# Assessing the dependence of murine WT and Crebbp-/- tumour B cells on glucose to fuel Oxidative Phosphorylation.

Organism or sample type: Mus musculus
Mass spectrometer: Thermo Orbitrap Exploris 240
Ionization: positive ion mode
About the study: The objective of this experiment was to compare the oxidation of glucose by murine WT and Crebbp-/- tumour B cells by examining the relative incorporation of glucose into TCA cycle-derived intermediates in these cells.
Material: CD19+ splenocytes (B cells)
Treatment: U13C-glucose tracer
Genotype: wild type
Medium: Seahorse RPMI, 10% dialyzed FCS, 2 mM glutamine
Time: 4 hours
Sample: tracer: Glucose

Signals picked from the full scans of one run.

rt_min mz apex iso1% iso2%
6.42 177.043 6.8e5 - -
6.42 85.076 5.5e5 - -
6.42 98.071 5.4e5 - -
6.42 103.087 3.4e5 - -
6.42 101.071 1.5e5 - -
6.42 79.674 7.8e4 - -
6.44 553.059 3.4e5 - -
6.44 877.070 7.5e4 - -
6.44 449.049 6.8e4 - -
6.45 179.041 1.1e6 - -
6.45 395.048 8.2e4 - -
6.45 310.550 4.4e4 - -
6.47 204.123 6.5e5 - -
6.47 122.097 4.4e5 - -
6.47 79.452 2.3e5 - -
6.47 212.139 1.0e5 - -
6.47 337.051 7.1e4 - -
6.47 212.077 7.0e4 - -
6.47 421.549 5.2e4 - -
6.47 549.065 5.1e4 - -
6.47 713.103 4.5e4 - -
6.47 474.552 4.4e4 - -
6.48 607.060 2.4e5 60 -
6.48 606.062 2.0e5 - -
6.48 389.057 8.4e4 - -
6.48 720.055 7.3e4 - -
6.50 85.076 5.4e5 - -
6.50 103.087 4.2e5 - -
6.50 419.552 1.4e5 - -
6.50 103.039 9.2e4 - -
6.50 230.047 5.9e4 - -
6.50 392.052 5.9e4 - -
6.50 552.559 4.6e4 - -
6.52 721.055 4.4e5 - -
6.52 79.230 3.3e5 - -
6.52 555.056 2.2e5 57 26
6.52 660.064 2.0e5 - -
6.52 875.072 1.4e5 - -
6.52 603.066 1.2e5 - -
6.52 442.060 1.1e5 - -
6.52 723.053 1.1e5 - -
6.52 366.549 6.4e4 - -
6.53 446.054 5.4e5 36 58
6.53 444.057 3.8e5 - -
6.53 658.067 2.1e5 - -
6.53 445.055 2.0e5 - -
6.53 391.054 2.0e5 - -
6.53 499.057 2.0e5 16 89
6.53 662.061 1.6e5 - -
6.53 339.048 1.2e5 - -
6.53 664.058 8.0e4 - -
6.53 311.549 8.0e4 - -
6.53 503.052 7.5e4 - -
6.53 495.063 7.4e4 - -
6.53 443.058 7.0e4 - -
6.53 312.547 6.2e4 - -
6.53 118.123 6.0e4 - -
6.53 102.091 5.2e4 - -
6.53 234.041 4.3e4 - -
6.55 285.047 9.0e5 - -
6.55 336.053 8.3e5 - -
6.55 707.076 7.3e5 6 -
6.55 287.044 6.4e5 - -
6.55 283.050 5.7e5 - -
6.55 342.044 5.3e5 - -
6.55 552.060 4.1e5 - -
6.55 181.038 3.6e5 - -
6.55 79.008 2.9e5 - -
6.55 79.452 2.9e5 - -
6.55 551.062 2.4e5 - -
6.55 393.050 2.0e5 - -
6.55 289.041 1.9e5 - -
6.55 418.553 1.8e5 - -
6.55 497.060 1.7e5 - -
6.55 550.063 1.7e5 - -
6.55 873.075 1.6e5 - -
6.55 79.674 1.6e5 - -
6.55 78.786 1.4e5 - -
6.55 604.065 1.3e5 - -
6.55 872.077 1.3e5 - -
6.55 344.042 1.3e5 - -
6.55 417.555 1.2e5 - -
6.55 609.057 1.1e5 47 -
6.55 450.048 1.0e5 - -
6.55 341.045 9.7e4 - -
6.55 232.044 8.8e4 - -
6.55 656.070 8.5e4 - -
6.55 364.552 7.7e4 - -
6.55 473.554 6.7e4 - -
6.55 79.896 6.6e4 - -
6.55 182.190 6.1e4 - -
6.55 313.546 4.7e4 - -
6.55 714.566 4.4e4 - -
6.56 163.116 7.2e5 - -
6.56 554.057 3.1e5 - -
6.56 605.063 2.1e5 - -
6.56 874.074 1.5e5 - -
6.56 420.551 1.2e5 - -
6.56 871.078 1.0e5 - -
6.56 472.555 8.1e4 - -
6.56 878.069 5.9e4 - -
6.56 416.556 5.6e4 - -
6.58 876.071 1.1e5 - -
6.58 471.557 5.6e4 - -
6.59 365.550 7.7e4 - -
6.61 186.124 4.7e5 - -
6.61 146.118 4.1e5 9 -
6.62 718.023 2.0e5 - -
6.62 720.020 1.4e5 - -
6.62 722.017 9.6e4 - -
6.62 380.149 9.3e4 - -
6.62 714.029 7.9e4 - -
6.62 345.003 6.6e4 - -
6.62 366.211 6.5e4 - -
6.62 171.116 6.2e4 - -
6.62 256.166 5.1e4 - -
6.62 183.996 4.5e4 - -
6.64 292.036 3.3e5 - -
6.64 166.053 2.8e5 - -
6.64 716.026 1.4e5 - -
6.64 229.122 9.0e4 - -
6.64 336.181 7.6e4 - -
6.64 290.002 5.5e4 - -
6.65 239.139 7.3e5 - -
6.65 80.948 6.3e4 - -
6.65 561.082 4.4e4 - -
6.67 503.124 1.7e5 - -
6.67 323.175 1.3e5 - -
6.67 294.033 1.3e5 - -
6.67 645.127 7.2e4 - -
6.68 333.169 2.7e5 - -
6.68 246.134 9.1e4 - -
6.68 416.028 8.5e4 - -
6.68 156.984 7.8e4 - -
6.68 349.994 6.5e4 - -
6.68 338.342 5.5e4 - -
6.68 351.991 5.5e4 - -
6.68 257.165 4.3e4 - -
6.70 313.176 2.7e5 - -
6.70 240.142 1.2e5 - -
6.72 505.120 8.1e4 - -
6.72 388.197 7.7e4 - -
6.72 283.165 5.9e4 - -
6.72 254.150 4.6e4 - -
6.72 216.095 4.6e4 - -
6.73 182.085 6.3e4 - -
6.73 191.111 5.2e4 - -
6.75 371.316 1.3e5 - -
6.75 269.040 8.5e4 - -
6.75 294.134 5.5e4 - -
6.75 480.127 5.3e4 - -
6.75 370.186 4.9e4 - -
6.75 144.102 4.3e4 - -
6.76 247.058 3.2e5 - -
6.76 201.112 4.5e4 - -
6.78 100.075 1.3e5 - -
6.79 212.089 4.9e5 - -
6.79 213.185 5.4e4 - -
6.79 616.177 5.0e4 - -
6.81 211.088 1.2e5 - -
6.81 342.202 7.0e4 - -
6.82 190.107 4.5e5 - -
6.82 486.281 1.8e5 - -
6.82 474.144 7.8e4 - -
6.82 188.128 4.6e4 - -
6.84 186.222 5.2e4 - -
6.84 283.263 4.3e4 - -
6.86 100.074 4.8e4 - -
6.87 186.124 4.7e5 - -
6.87 172.133 1.0e5 - -
6.87 391.175 6.8e4 - -
6.87 104.073 6.6e4 - -
6.89 180.087 2.9e5 - -
6.89 192.138 2.0e5 - -
6.89 434.039 1.2e5 - -
6.89 239.200 4.8e4 - -
6.89 173.117 4.4e4 - -
6.90 147.092 4.0e5 - -
6.90 259.092 6.1e4 - -
6.90 253.180 5.2e4 - -
6.90 264.109 4.7e4 - -
6.92 578.274 2.0e5 - -
6.92 551.210 9.0e4 - -
6.92 250.042 4.8e4 - -
6.93 118.086 9.1e5 - -
6.93 186.124 4.9e5 - -
6.93 162.113 1.6e5 - -
6.93 388.342 6.0e4 - -
6.93 136.087 5.0e4 - -
6.95 164.143 4.3e5 - -
6.95 291.069 1.4e5 - -
6.95 370.234 8.8e4 - -
6.95 401.195 7.7e4 - -
6.95 332.149 7.0e4 - -
6.95 227.200 6.5e4 - -
6.95 172.097 6.0e4 - -
6.95 236.128 5.0e4 - -
6.96 166.975 7.9e4 - -
6.96 515.988 5.8e4 - -
6.96 402.144 5.4e4 - -
6.96 472.209 4.8e4 - -
6.96 224.092 4.8e4 - -
6.96 426.182 4.7e4 - -
6.98 316.162 2.1e5 - -
6.98 212.138 1.1e5 - -
6.98 290.035 9.2e4 - -
6.98 258.153 5.9e4 - -
6.98 243.149 5.4e4 - -
7.00 656.253 3.8e5 - -
7.00 168.077 6.5e4 - -
7.00 461.130 5.8e4 - -
7.00 212.077 5.6e4 - -
7.00 421.174 5.3e4 - -
7.01 205.068 6.9e4 - -
7.01 123.055 5.0e4 - -
7.03 197.117 4.4e4 - -
7.04 212.053 1.0e5 - -
7.04 467.147 1.0e5 - -
7.04 275.091 8.4e4 - -
7.04 360.181 5.4e4 - -
7.04 634.271 5.1e4 - -
7.04 536.141 4.9e4 - -
7.04 252.049 4.8e4 - -
7.06 627.116 8.4e4 - -
7.06 183.102 6.5e4 - -
7.06 128.954 5.5e4 - -
7.06 197.154 4.7e4 - -
7.07 248.113 6.2e4 - -
7.07 456.156 4.7e4 - -
7.07 290.072 4.5e4 - -
7.09 256.059 1.0e5 - -
7.09 658.249 5.0e4 - -
7.11 128.082 1.6e5 - -
7.11 550.709 1.4e5 - -
7.11 445.667 1.3e5 - -
7.11 212.109 7.6e4 - -
7.11 425.188 7.2e4 - -
7.11 547.700 6.9e4 - -
7.11 274.057 5.9e4 - -
7.11 208.133 5.8e4 - -
7.12 616.288 8.3e4 - -
7.12 340.619 5.9e4 - -
7.12 199.097 4.9e4 - -
7.12 263.074 4.3e4 - -
7.14 339.621 4.3e5 30 -
7.14 244.118 7.8e4 - -
7.14 234.084 7.4e4 - -
7.14 328.624 5.4e4 - -
7.14 354.036 4.6e4 - -
7.14 230.175 4.5e4 - -
7.15 401.248 1.7e5 - -
7.15 212.034 8.7e4 - -
7.15 212.114 7.3e4 - -
7.15 452.218 5.8e4 - -
7.15 234.069 5.7e4 - -
7.15 587.249 5.3e4 - -
7.15 149.060 5.2e4 - -
7.17 241.130 2.9e5 12 -
7.17 74.060 2.0e5 - -
7.17 391.284 1.2e5 - -
7.17 336.612 8.0e4 - -
7.17 331.153 7.9e4 - -
7.17 406.203 7.7e4 - -
7.17 442.157 7.5e4 - -
7.17 198.120 5.1e4 - -
7.18 213.095 8.6e5 - -
7.18 186.124 7.7e5 - -
7.18 222.113 3.6e5 - -
7.18 168.069 3.3e5 - -
7.18 213.092 3.3e5 - -
7.18 102.055 2.8e5 - -
7.18 231.134 2.3e5 - -
7.18 292.036 2.1e5 - -
7.18 503.124 1.7e5 - -
7.18 204.123 1.6e5 - -
7.18 323.175 1.5e5 - -
7.18 224.128 1.1e5 - -
7.18 405.173 1.0e5 - -
7.18 657.256 9.8e4 - -
7.18 245.150 9.4e4 - -
7.18 579.278 8.4e4 - -
7.18 380.174 7.7e4 - -
7.18 317.171 7.2e4 - -
7.18 289.139 6.8e4 - -
7.18 169.097 6.3e4 - -
7.18 174.112 6.0e4 - -
7.18 492.238 5.7e4 - -
7.18 375.117 5.6e4 - -
7.18 158.154 5.0e4 - -
7.18 218.103 4.4e4 - -
7.18 211.133 4.3e4 - -
7.20 461.139 2.0e5 - -
7.20 439.211 9.4e4 - -
7.20 434.168 6.8e4 - -
7.21 212.089 6.4e5 - -
7.21 315.301 8.7e4 - -
7.21 199.133 5.9e4 - -
7.23 102.128 3.7e5 - -
7.23 405.199 3.5e5 - -
7.23 487.279 1.1e5 - -
7.23 447.170 7.3e4 - -
7.23 436.126 5.3e4 - -
7.23 582.273 4.8e4 - -
7.23 316.285 4.8e4 - -
7.23 420.148 4.3e4 - -
7.24 250.051 9.4e5 8 8
7.24 276.192 3.2e5 15 -
7.24 212.106 1.8e5 - -
7.24 235.077 6.5e4 - -
7.24 324.110 6.3e4 - -
7.24 154.086 5.2e4 - -
7.24 223.116 4.7e4 - -
7.26 118.086 9.7e5 - -
7.26 193.095 1.7e5 - -
7.26 216.066 1.1e5 - -
7.26 176.092 9.0e4 - -
7.26 209.073 7.5e4 - -
7.26 191.103 6.8e4 - -
7.26 192.159 5.7e4 - -
7.26 405.191 5.6e4 - -
7.26 84.045 5.0e4 - -
7.28 402.129 8.8e4 - -
7.28 427.154 6.2e4 - -
7.28 592.162 5.9e4 - -
7.29 570.180 4.7e5 22 15
7.29 381.074 1.2e5 - -
7.29 419.316 6.8e4 - -
7.29 464.636 5.6e4 - -
7.29 532.721 4.7e4 - -
7.29 421.174 4.4e4 - -
7.31 102.128 5.2e5 - -
7.31 382.201 4.5e5 19 -
7.31 169.986 2.3e5 - -
7.31 506.088 1.2e5 - -
7.31 695.196 7.7e4 - -
7.31 574.095 6.5e4 - -
7.31 162.076 5.6e4 - -
7.32 420.015 1.1e5 - -
7.32 546.614 8.1e4 - -
7.32 524.135 7.2e4 - -
7.32 500.071 6.5e4 - -
7.32 589.650 5.1e4 - -
7.32 328.202 5.1e4 - -
7.32 798.227 4.6e4 - -
7.34 337.110 1.8e5 - -
7.34 673.213 7.5e4 - -
7.34 313.047 7.3e4 - -
7.35 734.136 2.2e5 28 -
7.35 438.061 1.2e5 - -
7.35 566.085 1.1e5 - -
7.35 861.147 1.0e5 - -
7.35 349.118 9.7e4 - -
7.35 317.154 8.5e4 - -
7.35 439.059 6.7e4 - -
7.35 103.131 5.6e4 - -
7.35 246.022 4.7e4 - -
7.37 523.048 6.0e5 - -
7.37 628.592 1.4e5 - -
7.37 212.080 1.1e5 - -
7.37 837.169 9.4e4 - -
7.37 559.159 4.8e4 - -
7.37 240.171 4.4e4 - -
7.38 103.087 6.9e5 - -
7.38 175.123 5.3e5 - -
7.38 769.120 1.3e5 38 -
7.38 395.025 1.2e5 - -
7.38 126.103 1.1e5 - -
7.38 98.071 1.1e5 - -
7.38 108.011 9.6e4 - -
7.38 813.636 9.5e4 66 -
7.38 212.139 9.2e4 - -
7.38 700.577 7.9e4 - -
7.38 398.021 7.7e4 - -
7.38 898.092 7.0e4 - -
7.38 146.980 6.7e4 - -
7.38 565.188 6.5e4 - -
7.38 167.049 6.3e4 - -
7.38 520.089 6.2e4 - -
7.38 76.076 6.0e4 - -
7.38 824.594 5.9e4 - -
7.38 97.040 4.9e4 - -
7.38 763.086 4.8e4 - -
7.40 773.078 8.0e5 21 29
7.40 387.036 1.5e5 - -
7.40 113.090 1.2e5 - -
7.40 854.195 9.0e4 - -
7.40 643.108 9.0e4 - -
7.40 96.064 8.9e4 - -
7.40 199.169 8.2e4 - -
7.40 394.189 7.7e4 - -
7.40 770.600 7.2e4 - -
7.40 288.144 6.6e4 - -
7.40 182.190 6.0e4 - -
7.40 796.643 5.9e4 - -
7.40 825.592 5.5e4 - -
7.40 878.621 5.3e4 - -
7.40 243.134 5.0e4 - -
7.41 161.107 1.0e6 - -
7.41 86.060 6.2e5 - -
7.41 143.049 4.3e5 - -
